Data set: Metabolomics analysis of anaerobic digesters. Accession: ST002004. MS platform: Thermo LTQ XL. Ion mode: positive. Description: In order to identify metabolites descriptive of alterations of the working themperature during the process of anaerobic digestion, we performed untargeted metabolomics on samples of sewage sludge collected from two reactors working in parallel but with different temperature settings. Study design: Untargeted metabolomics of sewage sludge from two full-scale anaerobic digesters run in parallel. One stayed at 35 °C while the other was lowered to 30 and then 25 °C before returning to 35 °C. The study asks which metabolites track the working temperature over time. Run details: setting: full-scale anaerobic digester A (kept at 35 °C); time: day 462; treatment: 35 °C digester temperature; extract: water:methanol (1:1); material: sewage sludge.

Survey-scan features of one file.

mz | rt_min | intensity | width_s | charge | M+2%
101.071 | 2.53 | 1.1e4 | 28 | - | -
342.044 | 2.55 | 2.3e4 | 18 | - | -
219.122 | 2.55 | 2.2e4 | 59 | - | -
712.067 | 2.55 | 1.1e4 | 26 | - | -
59.060 | 2.56 | 2.6e5 | 22 | - | -
716.059 | 2.56 | 1.1e4 | 20 | - | -
71.037 | 2.56 | 8.6e3 | 17 | - | -
261.130 | 2.59 | 2.3e4 | 80 | - | -
177.043 | 2.61 | 1.2e5 | 11 | - | -
194.070 | 2.63 | 7.9e3 | 13 | - | -
88.063 | 2.64 | 1.3e4 | 20 | - | -
137.045 | 2.70 | 3.9e5 | 6 | - | -
64.015 | 2.72 | 2.0e5 | 5 | - | -
259.115 | 2.72 | 1.5e4 | 22 | - | -
526.429 | 2.72 | 1.2e4 | 14 | - | -
83.060 | 2.73 | 3.4e4 | 28 | - | -
305.157 | 2.73 | 1.5e4 | 18 | - | -
101.071 | 2.73 | 1.4e4 | 16 | - | -
285.032 | 2.75 | 8.5e3 | 22 | - | -
136.061 | 2.78 | 2.9e5 | 6 | - | -
60.044 | 2.79 | 2.0e5 | 8 | - | -
286.118 | 2.82 | 8.5e3 | 13 | - | -
79.989 | 2.84 | 1.9e5 | 18 | - | -
459.350 | 2.85 | 8.0e3 | 9 | - | -
59.060 | 2.88 | 1.4e5 | 31 | - | -
181.027 | 2.88 | 2.1e4 | 51 | - | -
287.116 | 2.90 | 2.9e4 | 7 | - | -
252.095 | 2.90 | 1.2e4 | 5 | - | -
267.046 | 2.90 | 7.7e3 | 24 | - | -
60.044 | 2.93 | 2.1e5 | 6 | - | -
252.102 | 2.96 | 6.0e4 | 8 | - | -
268.108 | 2.96 | 1.5e4 | 12 | - | -
214.016 | 2.96 | 1.4e4 | 12 | - | -
79.989 | 2.98 | 2.9e5 | 8 | - | -
64.015 | 2.98 | 2.0e5 | 11 | - | -
283.175 | 2.98 | 2.6e4 | 64 | - | -
101.070 | 2.98 | 1.8e4 | 16 | - | -
424.363 | 2.98 | 7.8e3 | 16 | - | -
88.075 | 2.99 | 2.5e5 | 6 | - | -
60.044 | 2.99 | 2.0e5 | 4 | - | -
227.175 | 2.99 | 2.7e4 | 42 | - | -
254.112 | 3.02 | 1.8e4 | 14 | - | -
179.972 | 3.02 | 1.4e4 | 5 | - | -
114.091 | 3.02 | 9.8e3 | 29 | - | -
268.096 | 3.04 | 2.2e4 | 14 | - | -
252.118 | 3.04 | 1.9e4 | 21 | - | -
252.225 | 3.04 | 1.1e4 | 32 | - | -
252.115 | 3.07 | 4.6e4 | 11 | - | -
137.043 | 3.07 | 1.8e4 | 12 | - | -
137.065 | 3.07 | 1.7e4 | 14 | - | -
252.051 | 3.07 | 9.5e3 | 10 | - | -
145.097 | 3.09 | 3.2e4 | 22 | - | -
139.050 | 3.09 | 2.6e4 | 6 | - | -
79.989 | 3.10 | 3.5e5 | 7 | - | -
88.075 | 3.10 | 2.9e5 | 9 | - | -
81.987 | 3.12 | 1.6e4 | 19 | - | -
252.166 | 3.12 | 1.1e4 | 20 | - | -
105.042 | 3.12 | 8.9e3 | 31 | - | -
252.104 | 3.13 | 5.8e4 | 6 | - | -
254.113 | 3.13 | 1.3e4 | 23 | - | -
118.086 | 3.13 | 1.1e4 | 26 | - | -
252.128 | 3.13 | 1.1e4 | 21 | - | -
252.051 | 3.13 | 1.0e4 | 13 | - | -
252.090 | 3.13 | 8.9e3 | 20 | - | -
308.095 | 3.13 | 7.8e3 | 60 | - | -
252.096 | 3.15 | 1.8e4 | 13 | - | -
79.989 | 3.16 | 3.8e5 | 5 | 1 | -
252.113 | 3.16 | 5.7e4 | 30 | - | -
268.099 | 3.16 | 3.0e4 | 12 | - | -
254.116 | 3.16 | 1.1e4 | 18 | - | -
137.041 | 3.16 | 9.2e3 | 14 | - | -
142.016 | 3.18 | 6.5e4 | 122 | - | -
300.201 | 3.18 | 5.9e4 | 104 | - | -
114.091 | 3.18 | 1.1e4 | 32 | - | -
60.044 | 3.19 | 2.6e5 | 6 | - | -
148.096 | 3.19 | 4.2e4 | 37 | - | -
141.032 | 3.19 | 1.2e4 | 16 | - | -
537.215 | 3.19 | 8.3e3 | 20 | - | -
252.103 | 3.21 | 4.1e4 | 19 | - | -
252.122 | 3.21 | 1.3e4 | 23 | - | -
268.109 | 3.22 | 2.1e4 | 6 | - | -
388.147 | 3.22 | 1.6e4 | 34 | - | -
270.107 | 3.22 | 1.1e4 | 58 | - | -
128.070 | 3.22 | 7.7e3 | 31 | - | -
252.103 | 3.27 | 3.9e4 | 6 | - | -
88.075 | 3.29 | 2.9e5 | 13 | - | -
69.044 | 3.29 | 2.0e5 | 14 | - | -
162.946 | 3.29 | 1.2e4 | 9 | - | -
301.205 | 3.29 | 1.1e4 | 18 | - | -
404.142 | 3.29 | 8.3e3 | 22 | - | -
165.113 | 3.29 | 8.2e3 | 26 | - | -
64.015 | 3.33 | 2.5e5 | 4 | - | -
157.993 | 3.35 | 1.2e4 | 18 | - | -
96.921 | 3.35 | 8.2e3 | 34 | - | -
60.044 | 3.36 | 2.1e5 | 5 | - | -
269.101 | 3.36 | 2.6e4 | 41 | - | -
268.117 | 3.38 | 8.3e3 | 13 | - | -
121.039 | 3.39 | 9.3e3 | 32 | - | -
196.027 | 3.41 | 8.7e3 | 38 | - | -
252.115 | 3.43 | 1.5e4 | 17 | - | -
273.084 | 3.43 | 1.2e4 | 23 | - | -
79.989 | 3.44 | 3.9e5 | 22 | - | -
60.044 | 3.44 | 2.8e5 | 12 | 1 | -
69.044 | 3.44 | 2.7e5 | 5 | - | -
88.075 | 3.46 | 3.3e5 | 6 | - | -
288.110 | 3.46 | 2.5e4 | 46 | - | -
269.107 | 3.47 | 1.8e5 | 47 | - | -
268.110 | 3.47 | 2.3e4 | 17 | - | -
69.044 | 3.49 | 2.8e5 | 5 | - | -
81.988 | 3.49 | 1.7e4 | 8 | - | -
358.368 | 3.49 | 7.7e3 | 20 | - | -
88.075 | 3.50 | 3.2e5 | 3 | - | -
287.117 | 3.53 | 3.6e4 | 41 | - | -
252.103 | 3.56 | 1.3e4 | 15 | - | -
268.110 | 3.58 | 1.7e4 | 26 | - | -
154.072 | 3.60 | 1.1e4 | 10 | - | -
217.154 | 3.60 | 8.5e3 | 18 | - | -
69.044 | 3.61 | 3.1e5 | 8 | - | -
553.209 | 3.61 | 1.0e4 | 36 | - | -
105.042 | 3.61 | 9.5e3 | 22 | - | -
452.393 | 3.61 | 9.4e3 | 32 | - | -
138.049 | 3.63 | 1.2e5 | 26 | - | -
69.044 | 3.64 | 3.3e5 | 3 | - | -
111.066 | 3.64 | 1.8e4 | 23 | - | -
283.026 | 3.66 | 9.9e3 | 33 | - | -
88.075 | 3.69 | 3.5e5 | 9 | - | -
60.044 | 3.69 | 2.6e5 | 6 | - | -
59.060 | 3.72 | 1.6e5 | 20 | - | -
60.044 | 3.74 | 2.6e5 | 7 | - | -
64.015 | 3.74 | 2.4e5 | 5 | 1 | -
272.100 | 3.74 | 2.3e4 | 34 | - | -
137.068 | 3.74 | 8.4e3 | 8 | - | -
175.001 | 3.75 | 2.5e4 | 42 | - | -
287.116 | 3.77 | 3.6e4 | 18 | - | -
275.075 | 3.77 | 7.9e3 | 58 | - | -
163.017 | 3.78 | 3.8e4 | 44 | - | -
224.114 | 3.78 | 1.7e4 | 46 | - | -
151.096 | 3.78 | 1.4e4 | 16 | - | -
203.139 | 3.78 | 1.0e4 | 24 | - | -
111.066 | 3.80 | 2.0e4 | 24 | - | -
79.989 | 3.81 | 3.8e5 | 15 | 1 | -
137.022 | 3.81 | 1.0e4 | 26 | - | -
137.068 | 3.81 | 8.9e3 | 20 | - | -
291.049 | 3.83 | 3.3e4 | 65 | - | -
268.113 | 3.83 | 8.3e3 | 15 | - | -
123.092 | 3.83 | 7.9e3 | 7 | - | -
124.087 | 3.86 | 1.0e4 | 7 | - | -
69.044 | 3.87 | 3.5e5 | 13 | 1 | -
60.044 | 3.87 | 2.8e5 | 14 | - | -
89.079 | 3.87 | 1.0e4 | 18 | - | -
83.060 | 3.89 | 2.7e4 | 72 | - | -
69.044 | 3.91 | 3.5e5 | 6 | 1 | -
253.093 | 3.92 | 1.6e5 | 57 | - | -
287.116 | 3.92 | 3.6e4 | 5 | 1 | -
505.178 | 3.92 | 8.8e3 | 35 | - | -
340.162 | 3.92 | 8.7e3 | 12 | - | -
300.965 | 3.92 | 8.0e3 | 33 | - | -
137.058 | 3.94 | 1.1e4 | 5 | - | -
138.042 | 3.95 | 3.1e4 | 68 | - | -
73.039 | 3.95 | 1.1e4 | 10 | - | -
263.009 | 3.95 | 1.1e4 | 10 | - | -
327.201 | 3.95 | 9.5e3 | 41 | - | -
88.075 | 4.00 | 3.8e5 | 15 | - | -
60.044 | 4.00 | 2.8e5 | 10 | - | -
159.043 | 4.00 | 1.2e5 | 136 | - | -
64.015 | 4.01 | 3.5e5 | 24 | - | -
59.060 | 4.01 | 1.5e5 | 10 | - | -
300.053 | 4.05 | 1.7e4 | 59 | - | -
140.081 | 4.05 | 8.1e3 | 37 | - | -
60.044 | 4.08 | 2.5e5 | 5 | - | -
79.989 | 4.11 | 2.9e5 | 5 | - | -
344.228 | 4.12 | 4.7e4 | 86 | - | -
88.075 | 4.15 | 3.7e5 | 6 | - | -
254.096 | 4.17 | 1.3e4 | 63 | - | -
64.015 | 4.19 | 2.4e5 | 6 | - | -
326.047 | 4.19 | 8.5e3 | 12 | - | -
60.044 | 4.22 | 2.8e5 | 12 | - | -
64.015 | 4.22 | 2.7e5 | 9 | - | -
59.060 | 4.23 | 1.3e5 | 16 | - | -
388.147 | 4.25 | 1.5e4 | 37 | - | -
64.015 | 4.26 | 2.5e5 | 7 | - | -
73.039 | 4.26 | 1.3e4 | 12 | - | -
69.044 | 4.28 | 2.9e5 | 5 | - | -
101.071 | 4.28 | 3.0e4 | 101 | - | -
151.096 | 4.28 | 1.5e4 | 103 | - | -
99.055 | 4.28 | 8.3e3 | 15 | - | -
268.098 | 4.28 | 8.0e3 | 18 | - | -
245.194 | 4.34 | 8.5e3 | 13 | - | -
118.086 | 4.36 | 1.0e4 | 23 | - | -
377.145 | 4.42 | 3.4e4 | 57 | - | -
64.015 | 4.44 | 3.1e5 | 16 | - | -
60.044 | 4.44 | 2.8e5 | 9 | - | -
81.988 | 4.44 | 2.1e4 | 58 | - | -
136.059 | 4.44 | 1.0e4 | 11 | - | -
213.054 | 4.45 | 1.5e4 | 119 | - | -
164.037 | 4.47 | 1.2e4 | 36 | - | -
345.231 | 4.47 | 7.7e3 | 48 | - | -
112.050 | 4.48 | 1.0e4 | 21 | - | -
137.065 | 4.50 | 2.4e4 | 17 | - | -
136.064 | 4.53 | 1.2e4 | 12 | - | -
404.142 | 4.53 | 8.0e3 | 28 | - | -
96.921 | 4.53 | 8.0e3 | 51 | - | -
397.294 | 4.53 | 7.9e3 | 16 | - | -
244.190 | 4.56 | 2.7e5 | 7 | 1 | -
59.060 | 4.56 | 1.4e5 | 4 | - | -
226.180 | 4.56 | 4.7e4 | 13 | 1 | -
379.245 | 4.56 | 9.0e3 | 16 | - | -
287.116 | 4.59 | 4.6e4 | 45 | - | -
121.039 | 4.59 | 1.3e4 | 5 | - | -
199.038 | 4.59 | 1.3e4 | 9 | - | -
89.079 | 4.59 | 9.9e3 | 17 | - | -
144.982 | 4.62 | 4.9e4 | 105 | - | -
137.043 | 4.62 | 1.8e4 | 12 | - | -
69.044 | 4.64 | 3.2e5 | 5 | - | -
60.044 | 4.65 | 3.1e5 | 13 | - | -
59.060 | 4.65 | 1.5e5 | 11 | - | -
105.042 | 4.65 | 9.1e3 | 16 | - | -
121.039 | 4.69 | 1.6e4 | 10 | - | -
230.175 | 4.69 | 1.4e4 | 11 | - | -
327.201 | 4.69 | 8.1e3 | 17 | - | -
139.050 | 4.70 | 3.5e5 | 11 | 1 | -
64.015 | 4.72 | 3.4e5 | 8 | - | -
259.107 | 4.75 | 1.3e4 | 64 | - | -
162.946 | 4.75 | 1.2e4 | 29 | - | -
365.157 | 4.76 | 8.1e3 | 66 | - | -
99.055 | 4.78 | 1.1e4 | 43 | - | -
114.091 | 4.78 | 9.0e3 | 10 | - | -
64.015 | 4.81 | 3.2e5 | 4 | - | -
59.060 | 4.81 | 1.4e5 | 4 | - | -
242.080 | 4.81 | 3.7e4 | 131 | - | -
89.079 | 4.83 | 7.8e3 | 13 | - | -
69.044 | 4.87 | 3.4e5 | 15 | - | -
59.060 | 4.87 | 1.7e5 | 4 | - | -
182.949 | 4.87 | 9.0e3 | 8 | - | -
113.070 | 4.87 | 8.3e3 | 54 | - | -
371.298 | 4.90 | 1.2e4 | 97 | - | -
83.060 | 4.92 | 3.7e4 | 98 | - | -
136.061 | 4.94 | 3.4e5 | 7 | - | -
60.044 | 4.94 | 3.2e5 | 5 | - | -
164.110 | 4.94 | 1.4e5 | 48 | 1 | -
179.972 | 4.94 | 1.4e4 | 4 | - | -
81.044 | 4.94 | 1.2e4 | 18 | - | -
88.075 | 4.95 | 3.9e5 | 7 | - | -
79.990 | 4.97 | 7.9e3 | 20 | - | -
69.044 | 5.01 | 3.5e5 | 8 | - | -
414.321 | 5.03 | 3.3e4 | 161 | - | -
213.054 | 5.03 | 1.3e4 | 31 | - | -
268.097 | 5.03 | 1.3e4 | 5 | - | -
370.331 | 5.03 | 7.7e3 | 9 | - | -
60.044 | 5.04 | 3.4e5 | 9 | - | -
225.054 | 5.04 | 5.6e4 | 138 | - | -
263.009 | 5.04 | 1.3e4 | 76 | - | -
141.065 | 5.04 | 1.3e4 | 62 | - | -
452.394 | 5.04 | 7.7e3 | 12 | - | -
59.060 | 5.06 | 2.1e5 | 12 | - | -
459.351 | 5.06 | 8.1e3 | 42 | - | -
105.042 | 5.09 | 1.4e4 | 20 | - | -
350.326 | 5.09 | 9.6e3 | 44 | - | -
242.113 | 5.11 | 6.8e4 | 46 | - | -
60.044 | 5.14 | 3.6e5 | 20 | - | -
164.110 | 5.14 | 1.9e5 | 12 | - | -
126.066 | 5.14 | 9.0e4 | 46 | - | -
74.096 | 5.14 | 5.3e4 | 51 | - | -
286.105 | 5.14 | 7.9e3 | 16 | - | -
99.055 | 5.15 | 8.8e3 | 7 | - | -
69.044 | 5.17 | 3.8e5 | 10 | - | -
59.060 | 5.18 | 2.2e5 | 12 | - | -
391.284 | 5.18 | 9.7e3 | 27 | - | -
243.116 | 5.18 | 9.4e3 | 43 | - | -
268.097 | 5.20 | 1.5e4 | 8 | - | -
165.113 | 5.20 | 1.2e4 | 13 | - | -
512.414 | 5.20 | 9.7e3 | 5 | - | -
113.045 | 5.20 | 9.3e3 | 14 | - | -
136.061 | 5.21 | 1.6e5 | 8 | - | -
146.980 | 5.21 | 2.9e4 | 46 | - | -
207.043 | 5.23 | 8.2e3 | 72 | - | -
111.066 | 5.26 | 3.9e4 | 52 | - | -
386.238 | 5.28 | 1.0e4 | 32 | - | -
291.070 | 5.28 | 1.0e4 | 32 | - | -
554.193 | 5.28 | 9.7e3 | 30 | - | -
59.060 | 5.29 | 2.2e5 | 4 | - | -
370.295 | 5.29 | 5.3e4 | 105 | - | -
114.091 | 5.29 | 1.6e4 | 18 | - | -
372.036 | 5.29 | 1.3e4 | 18 | - | -
112.050 | 5.29 | 9.8e3 | 28 | - | -
415.324 | 5.29 | 9.1e3 | 41 | - | -
307.043 | 5.31 | 6.7e4 | 38 | 1 | -
73.039 | 5.31 | 1.0e4 | 46 | - | -
152.959 | 5.35 | 9.8e3 | 6 | - | -
96.922 | 5.35 | 9.0e3 | 6 | - | -
81.044 | 5.35 | 8.7e3 | 6 | - | -
88.075 | 5.37 | 3.9e5 | 8 | - | -
69.044 | 5.37 | 3.7e5 | 7 | - | -
59.060 | 5.37 | 2.4e5 | 6 | - | -
288.117 | 5.37 | 9.4e3 | 14 | - | -
113.045 | 5.37 | 8.6e3 | 40 | - | -
397.294 | 5.37 | 8.4e3 | 21 | - | -
482.404 | 5.38 | 1.4e4 | 52 | - | -
88.075 | 5.40 | 3.8e5 | 8 | - | -
284.098 | 5.40 | 1.5e4 | 51 | - | -
210.079 | 5.40 | 7.9e3 | 33 | - | -
164.110 | 5.41 | 2.8e5 | 19 | - | -
59.060 | 5.41 | 2.7e5 | 4 | - | -
161.091 | 5.41 | 2.2e4 | 24 | - | -
113.070 | 5.41 | 1.5e4 | 14 | - | -
496.419 | 5.41 | 8.4e3 | 29 | - | -
266.088 | 5.43 | 1.2e4 | 24 | - | -
206.024 | 5.43 | 1.0e4 | 8 | - | -
112.050 | 5.45 | 1.5e4 | 15 | - | -
199.180 | 5.46 | 1.1e4 | 43 | - | -
59.060 | 5.48 | 2.8e5 | 8 | - | -
286.121 | 5.48 | 1.6e4 | 6 | - | -
165.109 | 5.49 | 9.7e3 | 26 | - | -
168.933 | 5.51 | 7.7e3 | 20 | - | -
165.113 | 5.52 | 2.0e4 | 23 | - | -
163.017 | 5.55 | 3.6e4 | 66 | - | -
99.055 | 5.55 | 1.3e4 | 8 | - | -
123.092 | 5.55 | 1.2e4 | 6 | - | -
149.023 | 5.55 | 8.2e3 | 9 | - | -
59.060 | 5.58 | 3.2e5 | 5 | - | -
526.430 | 5.58 | 1.3e4 | 37 | - | -
268.097 | 5.58 | 1.3e4 | 21 | - | -
380.191 | 5.58 | 1.1e4 | 10 | - | -
143.081 | 5.60 | 1.5e4 | 81 | - | -
105.042 | 5.60 | 1.4e4 | 15 | - | -
165.109 | 5.60 | 1.2e4 | 15 | - | -
228.195 | 5.60 | 1.1e4 | 16 | - | -
269.080 | 5.63 | 6.3e4 | 56 | - | -
286.105 | 5.63 | 2.0e4 | 13 | - | -
175.107 | 5.63 | 1.5e4 | 18 | - | -
358.368 | 5.63 | 1.1e4 | 23 | - | -
81.044 | 5.63 | 9.1e3 | 5 | - | -
389.257 | 5.63 | 9.1e3 | 44 | - | -
289.113 | 5.63 | 8.7e3 | 16 | - | -
60.044 | 5.64 | 3.7e5 | 16 | 1 | -
408.368 | 5.64 | 7.7e3 | 16 | - | -
64.016 | 5.66 | 1.2e4 | 12 | - | -
59.061 | 5.66 | 7.9e3 | 7 | - | -
326.066 | 5.68 | 8.1e3 | 24 | - | -
268.098 | 5.69 | 2.5e4 | 7 | - | -
80.993 | 5.69 | 1.2e4 | 35 | - | -
409.183 | 5.69 | 1.2e4 | 21 | - | -
89.079 | 5.69 | 9.1e3 | 65 | - | -
570.456 | 5.69 | 8.0e3 | 52 | - | -
168.068 | 5.71 | 7.9e3 | 21 | - | -
114.091 | 5.72 | 1.0e4 | 5 | - | -
200.902 | 5.74 | 1.4e4 | 52 | - | -
137.045 | 5.75 | 3.7e5 | 6 | - | -
251.077 | 5.75 | 1.6e4 | 26 | - | -
96.921 | 5.78 | 1.3e4 | 10 | - | -
325.073 | 5.78 | 1.2e4 | 14 | - | -
113.046 | 5.78 | 8.0e3 | 35 | - | -
168.933 | 5.80 | 1.2e4 | 12 | - | -
144.982 | 5.81 | 1.2e5 | 57 | - | -
388.254 | 5.81 | 5.2e4 | 26 | - | -
129.065 | 5.81 | 2.1e4 | 50 | - | -
99.055 | 5.81 | 1.5e4 | 18 | - | -
198.922 | 5.81 | 1.2e4 | 15 | - | -
81.520 | 5.81 | 8.7e3 | 11 | - | -
287.116 | 5.83 | 1.4e5 | 28 | 1 | -
88.075 | 5.84 | 3.3e5 | 4 | - | -
81.987 | 5.86 | 5.4e4 | 28 | - | -
131.081 | 5.86 | 8.3e3 | 85 | - | -
60.044 | 5.87 | 3.3e5 | 5 | - | -
182.948 | 5.87 | 3.1e4 | 16 | - | -
286.120 | 5.87 | 2.3e4 | 38 | - | -
166.974 | 5.87 | 2.3e4 | 11 | - | -
123.092 | 5.87 | 2.2e4 | 15 | - | -
286.106 | 5.87 | 2.1e4 | 10 | - | -
181.028 | 5.87 | 1.8e4 | 9 | - | -
145.097 | 5.87 | 1.6e4 | 20 | - | -
166.072 | 5.87 | 1.3e4 | 32 | - | -
81.044 | 5.87 | 1.0e4 | 18 | - | -
286.100 | 5.87 | 8.2e3 | 12 | - | -
59.061 | 5.87 | 8.2e3 | 10 | - | -
251.069 | 5.89 | 1.6e4 | 64 | - | -
330.336 | 5.89 | 1.3e4 | 28 | - | -
207.159 | 5.89 | 1.3e4 | 29 | - | -
88.075 | 5.90 | 3.6e5 | 18 | - | -
325.072 | 5.90 | 1.4e4 | 14 | - | -
433.283 | 5.90 | 1.3e4 | 8 | - | -
391.224 | 5.90 | 7.8e3 | 38 | - | -
105.042 | 5.92 | 2.8e4 | 15 | - | -
458.347 | 5.92 | 2.6e4 | 7 | - | -
140.001 | 5.92 | 1.8e4 | 30 | - | -
289.113 | 5.92 | 1.1e4 | 19 | - | -
406.202 | 5.92 | 9.5e3 | 18 | - | -
139.050 | 5.92 | 9.5e3 | 9 | - | -
136.940 | 5.92 | 7.9e3 | 19 | - | -
111.066 | 5.93 | 1.5e4 | 12 | - | -
571.219 | 5.93 | 1.2e4 | 27 | - | -
177.032 | 5.95 | 7.4e4 | 56 | - | -
364.091 | 5.95 | 1.2e4 | 19 | - | -
199.180 | 5.95 | 1.1e4 | 22 | - | -
300.965 | 5.95 | 9.5e3 | 21 | - | -
181.028 | 5.96 | 1.7e4 | 22 | - | -
223.038 | 5.96 | 8.9e3 | 27 | - | -
240.065 | 5.96 | 8.4e3 | 23 | - | -
268.094 | 5.96 | 8.2e3 | 5 | - | -
302.305 | 5.98 | 3.0e4 | 57 | 1 | -
